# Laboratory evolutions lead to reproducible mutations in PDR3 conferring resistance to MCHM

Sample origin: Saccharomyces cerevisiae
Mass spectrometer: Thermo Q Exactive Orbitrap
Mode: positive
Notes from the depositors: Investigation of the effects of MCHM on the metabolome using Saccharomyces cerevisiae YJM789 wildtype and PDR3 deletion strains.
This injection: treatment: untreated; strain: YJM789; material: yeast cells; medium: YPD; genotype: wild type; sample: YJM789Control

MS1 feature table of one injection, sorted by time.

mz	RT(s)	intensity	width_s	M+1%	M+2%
193.930	178	2.7e5	22	-	-
131.032	178	2.7e5	5	-	-
465.712	178	2.7e5	3	-	-
305.994	178	2.3e5	7	-	-
189.598	178	1.9e5	6	-	-
232.962	178	1.7e5	11	-	-
89.003	178	1.5e5	5	-	-
171.077	178	1.5e5	6	-	-
98.509	178	1.5e5	5	-	-
347.157	179	1.5e6	4	33	-
495.580	179	1.3e6	4	68	-
365.180	179	1.0e6	4	-	-
472.228	179	8.4e5	3	-	-
514.742	179	7.9e5	4	36	-
377.660	179	7.1e5	4	-	-
288.635	179	5.8e5	4	-	-
118.526	179	4.3e5	11	-	-
429.720	179	3.6e5	3	-	-
674.829	179	3.4e5	3	-	-
155.987	179	2.6e5	18	-	-
113.517	179	2.5e5	12	-	-
489.705	179	2.0e5	3	-	-
208.971	179	1.6e5	10	-	-
120.081	179	1.4e5	8	-	-
176.972	179	1.3e5	7	-	-
99.010	180	7.8e5	24	-	-
330.669	180	5.2e5	4	-	-
296.140	180	4.8e5	3	-	-
568.941	180	4.3e5	4	60	-
185.964	180	2.3e5	10	-	-
178.562	180	1.6e5	10	-	-
215.980	180	1.4e5	6	-	-
68.994	180	2.0e6	6	-	-
544.747	180	1.7e6	3	63	-
607.775	180	1.5e6	4	56	-
459.712	180	1.4e6	3	47	-
234.948	180	9.1e5	22	-	-
423.702	180	8.6e5	3	-	-
381.473	180	4.0e5	3	-	-
298.520	180	3.5e5	3	-	-
